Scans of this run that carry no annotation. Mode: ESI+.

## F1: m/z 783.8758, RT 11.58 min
| ProductMz | rel_int |
| ----- | ----- |
| 783.8739 | 1000 |
| 782.1854 | 144 |
| 216.9225 | 126 |
| 226.9504 | 75 |
| 687.1292 | 75 |
| 781.1866 | 75 |
| 158.9630 | 70 |
| 218.9177 | 62 |
| 764.1971 | 57 |

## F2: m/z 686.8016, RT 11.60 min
| ProductMz | rel_int |
| ----- | ----- |
| 686.8010 | 1000 |
| 667.4544 | 10 |

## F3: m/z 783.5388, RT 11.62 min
| ProductMz | rel_int |
| ----- | ----- |
| 783.5389 | 1000 |
| 781.1845 | 207 |
| 140.0662 | 90 |
| 687.4643 | 87 |
| 216.9210 | 80 |
| 158.9617 | 79 |
| 226.9508 | 71 |
| 764.1848 | 55 |
| 687.1520 | 48 |
| 412.8552 | 46 |

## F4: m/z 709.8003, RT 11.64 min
| ProductMz | rel_int |
| ----- | ----- |
| 687.1353 | 1000 |
| 686.7992 | 766 |
| 687.4694 | 609 |
| 687.8055 | 411 |
| 707.1755 | 197 |
| 708.1776 | 141 |
| 688.1465 | 113 |
| 158.9604 | 86 |
| 686.4640 | 66 |
| 686.1205 | 64 |

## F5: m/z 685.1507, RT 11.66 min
| ProductMz | rel_int |
| ----- | ----- |
| 226.9488 | 1000 |
| 158.9628 | 995 |
| 496.3283 | 573 |
| 216.9266 | 544 |
| 132.9833 | 475 |
| 681.8607 | 475 |
| 679.4637 | 451 |
| 683.1215 | 412 |
| 525.3520 | 402 |
| 409.2711 | 382 |

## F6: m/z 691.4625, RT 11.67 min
| ProductMz | rel_int |
| ----- | ----- |
| 687.8043 | 1000 |
| 688.1366 | 828 |
| 688.4766 | 352 |
| 687.4664 | 151 |
| 691.4599 | 130 |
| 688.8022 | 129 |
| 216.9220 | 66 |
| 226.9522 | 59 |
| 158.9601 | 55 |
| 687.1391 | 54 |

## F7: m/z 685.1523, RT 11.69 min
| ProductMz | rel_int |
| ----- | ----- |
| 216.9196 | 1000 |
| 505.3358 | 953 |
| 438.2824 | 919 |
| 331.2096 | 790 |
| 158.9583 | 682 |
| 380.2432 | 669 |
| 679.4721 | 615 |
| 448.2935 | 594 |
| 325.2111 | 574 |
| 680.4704 | 561 |

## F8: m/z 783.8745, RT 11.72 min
| ProductMz | rel_int |
| ----- | ----- |
| 783.8723 | 1000 |
| 686.8002 | 31 |
| 687.1411 | 30 |
| 782.1803 | 29 |
| 781.1751 | 26 |
| 687.4654 | 24 |
| 226.9502 | 18 |
| 216.9193 | 16 |

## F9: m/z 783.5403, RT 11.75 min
| ProductMz | rel_int |
| ----- | ----- |
| 783.5410 | 1000 |
| 686.8074 | 70 |
| 687.1430 | 54 |
| 781.1844 | 49 |
| 226.9480 | 38 |
| 158.9635 | 32 |
| 216.9216 | 28 |
| 200.9507 | 24 |

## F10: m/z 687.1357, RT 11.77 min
| ProductMz | rel_int |
| ----- | ----- |
| 687.1359 | 1000 |
| 685.4335 | 10 |

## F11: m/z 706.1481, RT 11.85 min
| ProductMz | rel_int |
| ----- | ----- |
| 706.1453 | 1000 |
| 687.1364 | 408 |
| 686.7997 | 322 |
| 687.4739 | 180 |
| 226.9512 | 64 |
| 687.7975 | 59 |
| 158.9648 | 45 |
| 688.1437 | 34 |
| 216.9221 | 26 |
| 365.1345 | 21 |

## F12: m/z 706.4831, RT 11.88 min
| ProductMz | rel_int |
| ----- | ----- |
| 706.4824 | 1000 |
| 686.7994 | 209 |
| 687.1347 | 189 |
| 687.4696 | 113 |
| 226.9494 | 62 |
| 687.8073 | 47 |
| 265.9587 | 18 |
| 365.1322 | 16 |
| 216.9172 | 16 |
| 688.1393 | 15 |

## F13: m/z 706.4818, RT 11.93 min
| ProductMz | rel_int |
| ----- | ----- |
| 706.4827 | 1000 |
| 687.1317 | 28 |
| 686.7943 | 25 |
| 687.4745 | 25 |
| 226.9494 | 20 |
| 158.9600 | 13 |
| 687.7935 | 10 |
| 294.9373 | 7 |
| 662.8830 | 7 |
| 132.9862 | 7 |

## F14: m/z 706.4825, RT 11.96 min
| ProductMz | rel_int |
| ----- | ----- |
| 706.4832 | 1000 |
| 687.1354 | 27 |
| 226.9511 | 25 |
| 687.4644 | 16 |
| 686.8019 | 15 |
| 90.9765 | 10 |
| 158.9613 | 10 |
| 687.7983 | 9 |
| 129.9855 | 8 |
| 216.9240 | 8 |

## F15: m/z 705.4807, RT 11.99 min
| ProductMz | rel_int |
| ----- | ----- |
| 705.4771 | 1000 |
| 226.9487 | 277 |
| 687.1313 | 252 |
| 158.9612 | 247 |
| 216.9220 | 177 |
| 525.3450 | 139 |
| 505.3280 | 124 |
| 362.9311 | 119 |
| 265.9639 | 110 |
| 687.7912 | 105 |

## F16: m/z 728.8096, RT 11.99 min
| ProductMz | rel_int |
| ----- | ----- |
| 706.4816 | 1000 |
| 706.1495 | 758 |
| 706.8162 | 398 |
| 707.1530 | 346 |
| 216.9206 | 101 |
| 707.4894 | 101 |
| 129.9851 | 84 |
| 226.9505 | 84 |
| 685.4258 | 79 |
| 158.9628 | 62 |

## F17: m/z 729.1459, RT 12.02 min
| ProductMz | rel_int |
| ----- | ----- |
| 706.4819 | 1000 |
| 706.1479 | 875 |
| 706.8155 | 662 |
| 707.1553 | 286 |
| 707.4865 | 160 |
| 216.9194 | 121 |
| 226.9494 | 120 |
| 685.4361 | 106 |
| 725.8378 | 101 |
| 135.0017 | 62 |

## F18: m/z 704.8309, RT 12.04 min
| ProductMz | rel_int |
| ----- | ----- |
| 226.9502 | 1000 |
| 158.9611 | 573 |
| 200.9474 | 372 |
| 216.9205 | 326 |
| 90.9774 | 288 |
| 438.2876 | 259 |
| 206.8915 | 244 |
| 505.3445 | 227 |
| 680.4717 | 221 |

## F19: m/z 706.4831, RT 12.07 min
| ProductMz | rel_int |
| ----- | ----- |
| 706.4825 | 1000 |
| 226.9463 | 9 |
| 90.9749 | 8 |
| 135.0033 | 8 |
| 158.9624 | 7 |
| 216.9208 | 6 |

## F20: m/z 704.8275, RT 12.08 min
| ProductMz | rel_int |
| ----- | ----- |
| 226.9476 | 1000 |
| 200.9478 | 293 |
| 265.9594 | 293 |
| 218.9224 | 265 |
| 186.1218 | 251 |
| 216.9183 | 237 |
| 158.9621 | 228 |
| 90.9732 | 226 |
| 447.2884 | 188 |
| 208.8883 | 181 |

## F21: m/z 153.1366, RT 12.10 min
| ProductMz | rel_int |
| ----- | ----- |
| 153.1363 | 1000 |
| 125.1048 | 106 |
| 96.0779 | 59 |
| 98.0819 | 58 |
| 111.0904 | 30 |

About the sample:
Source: Homo sapiens
Instrument: maXis
Preparation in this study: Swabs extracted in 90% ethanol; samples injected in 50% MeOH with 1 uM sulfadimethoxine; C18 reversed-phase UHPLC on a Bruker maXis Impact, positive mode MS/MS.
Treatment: after probiotic supplement
Material: vaginal swab
Clinical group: pregnant
Method: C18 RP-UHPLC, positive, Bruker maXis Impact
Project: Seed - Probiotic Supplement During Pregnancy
